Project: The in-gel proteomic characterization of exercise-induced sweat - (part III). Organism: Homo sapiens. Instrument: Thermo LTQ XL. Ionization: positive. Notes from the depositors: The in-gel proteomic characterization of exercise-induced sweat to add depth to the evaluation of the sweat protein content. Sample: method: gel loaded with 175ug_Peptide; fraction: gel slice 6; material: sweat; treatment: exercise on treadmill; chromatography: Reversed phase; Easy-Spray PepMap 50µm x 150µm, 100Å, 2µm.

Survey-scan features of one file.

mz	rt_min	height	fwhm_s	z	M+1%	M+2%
491.286	37.29	8.0e4	34	-	-	-
953.404	37.29	7.2e4	26	-	-	-
939.951	37.29	7.2e4	19	-	-	-
1159.627	37.29	6.4e4	26	-	-	-
531.300	37.29	5.7e4	52	-	-	-
353.219	37.29	5.3e4	52	-	-	-
624.335	37.29	5.0e4	61	-	-	-
355.235	37.39	3.7e5	42	1	15	-
569.330	37.39	1.8e5	52	-	-	-
456.282	37.39	9.3e4	35	-	-	-
1024.627	37.39	8.2e4	43	1	48	-
953.590	37.39	6.7e4	34	-	-	-
1325.721	37.39	6.5e4	34	-	-	-
1095.664	37.39	5.9e4	34	-	-	-
798.375	37.50	1.0e6	55	1	33	6
669.332	37.50	8.7e5	46	1	30	-
1069.529	37.50	4.7e5	46	1	49	16
897.444	37.50	4.6e5	46	1	31	-
944.494	37.50	4.3e5	23	3	154	-
770.380	37.50	3.0e5	55	1	28	-
869.448	37.50	2.8e5	55	1	36	-
1168.597	37.50	2.6e5	46	1	65	20
832.443	37.50	2.4e5	23	2	73	-
1041.534	37.50	2.4e5	55	1	43	-
998.491	37.50	2.1e5	60	1	46	-
775.900	37.50	2.0e5	23	-	-	-
1252.629	37.50	1.9e5	23	1	49	-
941.816	37.50	1.8e5	23	-	-	-
597.347	37.50	1.8e5	60	-	-	-
1140.602	37.50	1.7e5	46	1	43	55
1380.688	37.50	1.5e5	23	1	76	21
980.481	37.50	1.5e5	51	1	48	-
881.977	37.50	1.3e5	23	2	60	-
968.019	37.50	1.1e5	23	2	69	-
942.150	37.50	1.1e5	23	-	-	-
970.496	37.50	1.1e5	42	1	32	-
490.743	37.50	9.4e4	23	-	-	-
499.749	37.50	9.0e4	32	2	32	-
526.262	37.50	8.9e4	23	-	-	-
554.305	37.50	8.9e4	69	-	-	-
781.359	37.50	8.9e4	23	-	-	-
909.454	37.50	8.1e4	23	-	-	-
1479.757	37.50	8.0e4	23	1	73	-
946.165	37.50	7.4e4	40	-	-	-
1151.582	37.50	7.0e4	23	-	-	-
1022.539	37.50	6.7e4	23	-	-	-
1316.690	37.50	6.5e4	32	1	62	-
917.495	37.50	6.5e4	23	2	122	-
1188.631	37.50	6.4e4	32	1	64	-
1352.719	37.50	6.1e4	40	-	-	-
399.691	37.50	5.7e4	23	-	-	-
740.382	37.50	5.7e4	23	-	-	-
456.173	37.50	5.6e4	51	-	-	-
359.156	37.50	5.5e4	69	-	-	-
691.349	37.50	5.1e4	23	-	-	-
483.231	37.62	5.5e4	40	-	-	-
961.504	37.77	2.4e5	26	-	-	-
458.188	37.77	1.7e5	26	-	-	-
465.282	37.77	1.3e5	43	-	-	-
1270.157	37.77	9.1e4	34	-	-	-
676.378	37.77	8.3e4	40	-	-	-
846.476	37.77	8.2e4	26	-	-	-
823.447	37.77	7.3e4	26	-	-	-
373.281	37.77	6.7e4	26	-	-	-
1270.491	37.77	5.5e4	26	-	-	-
1214.475	38.95	1.1e5	49	-	-	-
366.140	39.10	4.2e6	43	1	14	-
657.235	39.10	2.3e6	37	1	25	4
1158.128	39.10	6.4e5	28	3	174	-
1736.687	39.10	4.9e5	28	2	168	-
512.197	39.10	4.7e5	37	1	19	-
1761.766	39.10	4.7e5	43	1	89	41
528.192	39.10	4.0e5	37	1	17	-
407.166	39.10	3.9e5	43	-	-	-
1748.180	39.10	3.6e5	34	1	63	-
1207.482	39.10	3.4e5	37	-	-	-
1748.681	39.10	3.3e5	28	-	-	-
1615.708	39.10	3.0e5	43	1	106	48
1165.789	39.10	2.8e5	28	3	108	-
1554.120	39.10	2.6e5	37	2	133	-
1408.573	39.10	2.4e5	40	2	126	-
698.262	39.10	2.4e5	43	-	-	-
1173.451	39.10	2.2e5	40	-	-	-
1172.472	39.10	2.1e5	34	-	-	-
819.289	39.10	1.8e5	43	-	-	-
495.182	39.10	1.7e5	43	-	-	-
1206.813	39.10	1.5e5	43	-	-	-
1183.760	39.10	1.4e5	40	-	-	-
1327.546	39.10	1.3e5	34	2	110	-
1809.717	39.10	1.1e5	49	2	127	-
1481.601	39.10	1.0e5	49	2	129	-
1591.139	39.10	9.9e4	34	2	175	-
1759.169	39.10	6.6e4	58	-	-	-
1167.794	39.26	1.4e5	40	1	44	-
1168.129	39.26	1.4e5	31	-	-	-
685.231	39.26	1.4e5	47	-	-	-
1168.462	39.26	1.0e5	31	-	-	-
1473.597	39.26	1.0e5	47	-	-	-
1255.022	39.26	8.6e4	40	-	-	-
1750.682	39.26	8.0e4	31	2	110	-
1568.620	39.26	5.4e4	47	-	-	-
1569.123	39.26	5.0e4	38	-	-	-
843.519	39.42	1.8e6	38	1	44	7
1283.769	39.42	1.5e6	31	1	72	30
1254.753	39.42	8.4e5	40	-	-	-
1255.496	39.42	1.5e5	56	3	132	-
394.135	39.42	8.4e4	47	-	-	-
1775.136	39.42	7.2e4	47	-	-	-
832.945	39.42	6.7e4	47	-	-	-
1762.679	39.42	6.4e4	47	-	-	-
378.203	39.52	3.2e5	37	-	-	-
649.835	39.52	2.6e5	36	-	-	-
665.802	39.52	1.7e5	28	1	26	-
650.823	39.52	1.0e5	36	2	69	-
676.792	39.52	9.8e4	36	2	56	-
889.891	39.52	8.3e4	19	-	-	-
1315.632	39.52	7.6e4	28	-	-	-
1130.616	39.52	6.6e4	54	-	-	-
1311.623	39.52	6.5e4	36	-	-	-
669.311	39.52	6.1e4	28	-	-	-
1760.168	39.52	5.1e4	47	-	-	-
661.328	39.62	6.2e4	45	-	-	-
798.375	39.88	8.2e5	50	-	-	-
939.162	39.88	2.7e5	26	3	152	-
869.449	39.88	2.6e5	50	1	40	-
670.335	39.88	1.9e5	42	-	-	-
554.305	39.88	8.8e4	42	-	-	-
1042.537	39.88	7.9e4	52	-	-	-
999.495	39.88	6.9e4	59	-	-	-
359.157	39.88	6.1e4	35	-	-	-
1141.606	40.02	6.9e4	35	-	-	-
1266.157	40.17	6.2e4	35	3	129	-
1260.490	40.31	5.8e4	45	-	-	-
783.430	40.46	9.2e4	36	-	-	-
1261.159	40.46	8.5e4	87	-	-	-
684.361	40.46	5.7e4	36	-	-	-
1108.555	40.61	1.5e5	45	1	42	-
1002.038	40.61	1.5e5	45	-	-	-
758.416	40.61	8.6e4	62	-	-	-
458.188	40.61	6.9e4	70	-	-	-
937.490	40.61	5.8e4	45	1	45	-
1008.544	40.77	2.0e5	45	2	100	-
1045.564	40.77	1.5e5	50	-	-	-
1209.602	40.77	1.2e5	45	1	59	-
994.511	40.77	1.2e5	36	1	55	-
932.479	40.77	1.0e5	70	-	-	-
1065.087	40.77	8.4e4	27	-	-	-
1201.692	40.77	7.7e4	61	1	68	-
823.447	40.77	7.3e4	45	-	-	-
465.282	40.77	7.1e4	55	-	-	-
951.031	40.77	6.3e4	52	2	94	-
779.953	40.77	6.3e4	79	-	-	-
676.378	40.77	5.4e4	54	-	-	-
357.250	40.91	3.2e5	36	-	-	-
685.230	41.06	1.6e5	43	-	-	-
1264.825	41.06	1.1e5	34	-	-	-
1260.826	41.06	9.1e4	27	1	40	-
1264.491	41.21	9.7e4	51	-	-	-
1037.542	41.29	2.9e7	25	1	58	18
907.989	41.29	1.6e7	16	2	108	-
378.203	41.29	1.3e7	25	1	20	-
1324.691	41.29	1.1e7	16	1	76	27
1814.970	41.29	8.0e6	16	1	101	53
491.286	41.29	5.4e6	25	1	25	3
760.424	41.29	4.9e6	25	1	36	7
918.979	41.29	4.8e6	16	2	97	-
1237.659	41.29	4.5e6	16	1	59	22
1437.775	41.29	4.2e6	16	1	76	32
647.340	41.29	3.7e6	16	1	29	5
778.435	41.29	3.0e6	25	1	38	6
1150.627	41.29	2.7e6	16	1	57	19
699.346	41.29	2.5e6	34	1	34	7
665.351	41.29	2.4e6	34	1	26	3
578.318	41.29	2.2e6	16	1	30	-
827.405	41.29	1.9e6	16	1	35	-
1550.860	41.29	1.8e6	16	1	85	36
629.329	41.29	1.8e6	16	1	29	6
571.287	41.29	1.4e6	16	1	25	-
926.962	41.29	1.3e6	16	2	107	-
424.219	41.29	1.1e6	16	1	17	-
467.261	41.29	1.1e6	16	1	20	-
1836.952	41.29	1.0e6	16	1	123	64
383.229	41.29	1.0e6	25	1	15	-
560.308	41.29	9.1e5	25	1	20	-
929.971	41.29	8.7e5	16	2	110	-
1020.516	41.29	8.7e5	25	1	59	11
940.489	41.29	8.4e5	25	-	-	-
775.933	41.29	7.7e5	16	2	59	-
401.240	41.29	7.3e5	16	1	18	-
463.291	41.29	7.1e5	16	1	22	-
396.224	41.29	7.0e5	16	1	18	-
642.325	41.29	6.9e5	16	1	30	-
614.330	41.29	6.6e5	25	1	26	-
934.947	41.29	6.5e5	16	2	96	-
728.373	41.29	5.9e5	25	1	40	8
937.953	41.29	5.5e5	16	2	96	-
534.256	41.29	5.1e5	16	1	24	-
810.379	41.29	4.8e5	16	1	39	-
496.313	41.29	4.8e5	16	1	24	-
750.440	41.29	4.8e5	16	1	30	-
439.266	41.29	4.1e5	25	1	17	-
1868.889	41.29	3.6e5	16	1	62	-
514.323	41.29	3.3e5	16	1	25	-
365.219	41.29	3.2e5	16	-	-	-
891.437	41.29	3.2e5	25	1	59	-
945.938	41.29	3.1e5	25	2	98	-
586.335	41.29	2.9e5	25	1	21	-
519.274	41.29	2.7e5	16	2	74	-
934.444	41.29	2.7e5	25	-	-	-
732.430	41.29	2.7e5	25	1	28	-
898.984	41.29	2.6e5	16	1	33	-
552.266	41.29	2.6e5	25	1	25	30
385.208	41.29	2.6e5	25	-	-	-
742.414	41.29	2.5e5	16	1	33	-
1306.681	41.29	2.4e5	25	1	44	34
1853.921	41.29	2.4e5	16	-	-	-
390.239	41.29	2.3e5	16	-	-	-
719.391	41.29	2.2e5	16	2	75	-
550.323	41.29	2.2e5	16	-	-	-
637.356	41.29	2.1e5	16	-	-	-
1307.659	41.29	2.1e5	16	1	40	-
465.234	41.29	2.0e5	25	1	33	-
407.193	41.29	2.0e5	25	-	-	-
533.297	41.29	2.0e5	16	-	-	-
1059.524	41.29	2.0e5	16	1	37	-
1038.580	41.29	2.0e5	43	-	-	-
373.245	41.29	1.9e5	25	-	-	-
420.213	41.29	1.8e5	16	-	-	-
447.224	41.29	1.8e5	16	-	-	-
1117.634	41.29	1.8e5	25	-	-	-
940.963	41.29	1.8e5	25	2	116	-
619.345	41.29	1.6e5	34	-	-	-
1019.532	41.29	1.6e5	25	-	-	-
942.497	41.29	1.5e5	16	-	-	-
404.193	41.29	1.5e5	16	-	-	-
1346.674	41.29	1.5e5	16	1	80	50
546.292	41.29	1.4e5	16	-	-	-
486.329	41.29	1.4e5	16	-	-	-
1245.694	41.29	1.3e5	16	-	-	-
390.177	41.29	1.3e5	16	-	-	-
371.193	41.29	1.3e5	16	-	-	-
682.319	41.29	1.3e5	16	-	-	-
355.234	41.29	1.3e5	25	-	-	-
912.432	41.29	1.3e5	25	2	109	-
498.292	41.29	1.2e5	25	-	-	-
370.209	41.29	1.2e5	16	-	-	-
953.418	41.29	1.2e5	16	2	186	-
659.376	41.29	1.2e5	16	-	-	-
518.236	41.29	1.2e5	25	-	-	-
683.351	41.29	1.2e5	25	-	-	-
477.271	41.29	1.2e5	16	-	-	-
875.488	41.29	1.2e5	25	-	-	-
909.448	41.29	1.2e5	16	-	-	-
906.982	41.29	1.1e5	25	2	111	-
1701.675	41.29	1.1e5	34	-	-	-
700.377	41.29	1.1e5	16	-	-	-
516.245	41.29	1.1e5	16	-	-	-
901.480	41.29	1.1e5	16	-	-	-
446.265	41.29	1.0e5	16	-	-	-
897.955	41.29	1.0e5	25	-	-	-
450.235	41.29	1.0e5	16	-	-	-
564.303	41.29	9.9e4	34	-	-	-
754.410	41.29	9.6e4	16	-	-	-
939.440	41.29	9.5e4	25	1	91	-
1392.762	41.29	9.5e4	16	-	-	-
931.961	41.29	9.2e4	16	-	-	-
809.394	41.29	9.0e4	16	-	-	-
933.449	41.29	8.6e4	16	-	-	-
1419.765	41.29	8.5e4	16	-	-	-
956.930	41.29	8.4e4	16	2	67	-
673.392	41.29	8.3e4	16	-	-	-
528.282	41.29	7.8e4	25	-	-	-
1441.789	41.29	7.5e4	43	-	-	-
1459.757	41.29	7.5e4	25	1	56	-
421.172	41.29	7.4e4	25	-	-	-
1669.869	41.29	7.3e4	16	-	-	-
580.345	41.29	7.2e4	34	-	-	-
857.465	41.29	7.2e4	25	-	-	-
923.925	41.29	7.1e4	43	-	-	-
1288.672	41.29	7.1e4	16	-	-	-
597.303	41.29	7.0e4	16	-	-	-
389.203	41.29	6.9e4	25	-	-	-
681.300	41.29	6.8e4	16	-	-	-
864.445	41.29	6.4e4	34	-	-	-
459.260	41.29	6.4e4	25	-	-	-
353.182	41.29	6.2e4	16	-	-	-
677.387	41.29	6.2e4	37	-	-	-
611.376	41.29	6.1e4	34	-	-	-
890.480	41.29	6.0e4	25	-	-	-
597.361	41.29	5.9e4	16	-	-	-
1219.648	41.29	5.8e4	25	-	-	-
376.198	41.29	5.8e4	52	-	-	-
1702.344	41.29	5.6e4	52	-	-	-
914.458	41.29	5.6e4	43	-	-	-
359.172	41.29	5.1e4	61	-	-	-
1066.090	41.38	5.9e4	88	-	-	-
470.188	42.07	1.0e5	52	-	-	-
1255.160	42.22	2.4e6	34	3	195	-
1882.235	42.22	1.0e6	26	2	224	-
1736.687	42.22	5.1e5	34	2	158	-
1893.226	42.22	4.5e5	26	2	187	-
1270.148	42.22	4.3e5	52	1	41	37
1270.483	42.22	4.3e5	43	1	21	44
1262.487	42.22	4.1e5	43	3	168	-
1883.492	42.22	3.1e5	26	-	-	-
1901.710	42.22	2.7e5	34	1	69	-
1906.214	42.22	2.6e5	26	-	-	-
1273.128	42.22	2.3e5	34	1	57	53
1408.573	42.22	2.1e5	34	2	95	-
454.156	42.22	2.0e5	34	-	-	-
1325.660	42.22	1.8e5	35	-	-	-
1254.822	42.22	1.6e5	34	-	-	-
1346.475	42.22	1.5e5	34	-	-	-
1909.692	42.22	1.5e5	43	-	-	-
1329.728	42.22	1.3e5	43	1	94	-
1288.453	42.22	1.2e5	51	-	-	-
1287.784	42.22	1.1e5	43	1	85	89
1748.681	42.22	1.1e5	43	-	-	-
472.166	42.22	1.1e5	34	-	-	-
657.235	42.36	9.3e6	43	1	27	6
366.140	42.36	5.2e6	43	1	15	-
1554.121	42.36	1.2e6	34	2	166	-
1761.766	42.36	8.8e5	34	1	91	52
819.289	42.36	7.4e5	34	1	36	-
698.262	42.36	6.5e5	43	1	28	-
1615.708	42.36	6.2e5	43	1	87	39
528.192	42.36	5.8e5	43	1	18	-
1269.504	42.36	5.5e5	34	-	-	-
495.182	42.36	5.3e5	34	-	-	-
1269.170	42.36	4.8e5	34	-	-	-
1897.234	42.36	3.7e5	61	1	35	-
1896.732	42.36	3.5e5	34	1	77	-
1473.095	42.36	3.5e5	34	2	161	-
407.166	42.36	2.5e5	43	-	-	-
1270.816	42.36	2.5e5	43	1	50	45
1038.582	42.36	2.3e5	34	1	32	-
1273.464	42.36	2.3e5	43	3	118	-
1889.233	42.36	2.0e5	51	-	-	-
1568.117	42.36	1.9e5	43	2	127	-
1902.211	42.36	1.9e5	34	-	-	-
1908.225	42.36	1.8e5	34	-	-	-
1267.808	42.36	1.8e5	34	3	192	-
357.250	42.36	1.6e5	52	-	-	-
803.294	42.36	1.6e5	34	-	-	-
1565.613	42.36	1.4e5	51	1	57	-
1276.496	42.36	1.3e5	52	-	-	-
1158.127	42.36	1.3e5	43	3	312	-
1910.195	42.36	1.3e5	51	-	-	-
367.234	42.36	1.2e5	52	-	-	-
1566.114	42.36	1.2e5	51	-	-	-
1288.118	42.36	1.2e5	43	1	57	-
1481.090	42.36	1.2e5	43	1	141	-
881.387	42.36	1.1e5	34	-	-	-
1905.210	42.36	1.1e5	43	-	-	-
1758.205	42.36	1.1e5	52	-	-	-
1906.717	42.36	1.1e5	34	-	-	-
1889.735	42.36	1.1e5	34	-	-	-
1280.456	42.36	1.0e5	51	3	229	-
1818.788	42.36	9.9e4	26	1	92	-
1964.844	42.36	9.7e4	43	1	101	-
1749.179	42.36	9.4e4	43	-	-	-
1750.685	42.36	9.2e4	34	2	185	-
1911.701	42.36	8.9e4	34	-	-	-
1328.047	42.36	8.7e4	51	-	-	-
1655.660	42.36	8.1e4	43	2	238	-
395.229	42.36	7.5e4	60	-	-	-
893.327	42.36	7.5e4	51	-	-	-
394.135	42.36	7.3e4	34	-	-	-
1299.100	42.36	7.0e4	70	-	-	-
1293.106	42.36	7.0e4	51	-	-	-
1184.423	42.36	7.0e4	43	-	-	-
679.217	42.36	6.5e4	43	-	-	-
1276.803	42.36	6.0e4	43	3	175	-
1301.433	42.36	5.8e4	51	-	-	-
1286.112	42.36	5.6e4	43	-	-	-
685.230	42.50	8.6e5	43	1	25	-
1264.491	42.50	4.6e5	51	3	198	-
1279.813	42.50	1.8e5	26	-	-	-
1282.462	42.50	1.5e5	51	1	106	86
1282.796	42.50	1.4e5	51	1	61	80
1283.132	42.50	1.2e5	51	3	126	-
1487.594	42.50	1.2e5	26	-	-	-
1278.834	42.50	1.1e5	34	-	-	-
1908.731	42.50	1.0e5	43	-	-	-
1290.458	42.50	9.5e4	51	-	-	-
1287.143	42.50	7.0e4	52	-	-	-
1915.704	42.50	6.7e4	34	-	-	-
1168.128	42.50	5.9e4	34	-	-	-
1292.454	42.50	5.3e4	51	-	-	-
1294.777	42.50	5.1e4	61	3	171	-
1290.125	42.64	1.4e5	51	-	-	-
1297.451	42.64	1.2e5	51	-	-	-
1276.135	42.64	9.4e4	61	1	112	-
1279.147	42.64	9.1e4	43	1	106	-
1274.827	42.64	7.9e4	44	-	-	-
1274.494	42.64	7.4e4	35	-	-	-
1286.445	42.64	5.8e4	34	-	-	-
1121.528	44.15	5.0e4	28	1	73	-
1115.982	45.21	3.1e5	63	-	-	-
1116.182	45.21	2.8e5	81	-	-	-
